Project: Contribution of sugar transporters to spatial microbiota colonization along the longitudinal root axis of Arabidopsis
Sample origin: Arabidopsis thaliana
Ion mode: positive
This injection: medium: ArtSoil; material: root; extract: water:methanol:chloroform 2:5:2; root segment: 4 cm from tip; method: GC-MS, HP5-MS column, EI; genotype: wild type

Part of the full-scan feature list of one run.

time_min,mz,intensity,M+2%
17.12,206.074,3.5e3,-
17.14,252.174,2.7e3,-
17.16,253.098,7.1e3,-
17.16,84.044,2.6e3,-
17.17,433.081,4.1e3,-
17.17,205.057,3.0e3,-
17.17,339.036,2.8e3,-
17.17,217.091,2.5e3,-
17.17,400.983,1.4e4,27
17.17,295.100,1.2e4,18
17.17,266.999,1.0e4,-
17.17,415.034,9.9e3,31
17.17,503.102,8.8e3,35
17.17,326.968,7.8e3,-
17.17,324.986,6.6e3,-
17.17,265.024,4.7e3,-
17.17,534.968,4.6e3,-
17.17,460.951,4.1e3,28
17.17,399.005,4.0e3,-
17.17,369.119,4.0e3,-
17.17,489.052,3.7e3,38
17.17,475.002,3.6e3,-
17.17,458.971,3.0e3,-
17.17,267.999,2.8e3,-
17.17,279.070,2.7e3,-
17.17,413.052,2.6e3,-
17.17,133.045,2.6e3,-
17.17,327.965,2.5e3,-
17.17,651.138,2.2e3,-
17.17,147.173,4.4e3,-
17.24,217.091,2.3e3,-
17.31,281.047,2.5e3,-
17.34,217.088,2.7e3,-
17.35,78.025,4.3e3,-
17.35,217.093,3.2e3,-
17.35,281.051,2.2e3,-
17.36,78.024,5.1e3,-
17.42,393.156,3.1e3,18
17.43,217.094,3.4e3,-
17.45,98.060,2.4e3,-
17.48,205.103,2.9e3,-
17.49,117.036,2.2e3,-
17.49,319.155,4.7e3,16
17.49,291.123,3.3e3,-
17.50,133.059,3.5e3,-
17.50,290.121,1.1e4,-
17.50,217.101,6.3e3,-
17.50,147.173,2.4e3,-
17.53,131.083,2.7e3,-
17.55,217.091,3.4e3,-
17.58,221.083,1.3e4,16
17.58,281.049,7.3e3,19
17.58,295.101,6.9e3,-
17.58,369.117,4.7e3,-
17.58,355.067,2.5e3,-
17.58,341.015,2.3e3,-
17.59,217.095,4.1e3,-
17.60,217.098,4.2e3,-
17.60,245.099,2.4e3,-
17.67,355.336,4.2e3,11
17.68,204.097,5.0e3,-
17.70,315.099,1.4e4,15
17.70,459.159,2.4e3,34
17.70,218.106,2.3e3,-
17.71,217.101,8.5e3,-
17.71,357.107,3.2e3,-
17.71,299.068,1.1e4,14
17.71,300.069,2.5e3,-
17.71,387.138,9.9e3,20
17.77,80.046,2.3e3,-
17.77,72.043,7.8e3,-
17.77,67.053,2.9e3,-
17.77,126.090,2.5e3,-
17.77,81.068,2.3e3,-
17.78,78.027,4.5e3,-
17.78,204.097,5.1e3,-
17.79,217.102,1.3e4,10
17.79,105.070,2.6e3,-
17.79,129.035,4.9e3,-
17.79,133.013,4.2e3,-
17.79,103.055,2.8e3,-
17.79,101.040,2.7e3,-
17.79,315.098,1.2e4,-
17.79,357.109,9.5e3,14
17.79,247.115,7.4e3,-
17.79,471.158,6.5e3,23
17.79,160.077,5.3e3,-
17.79,191.089,4.0e3,-
17.79,157.067,3.9e3,-
17.79,133.049,3.3e3,-
17.79,358.111,3.0e3,-
17.79,161.083,2.8e3,-
17.79,89.041,2.8e3,-
17.80,129.069,6.1e3,-
17.80,314.092,3.5e3,-
17.80,130.067,3.3e3,-
17.80,189.074,2.2e3,-
17.86,217.091,4.0e3,-
17.89,69.068,3.1e3,-
17.89,129.085,3.1e3,-
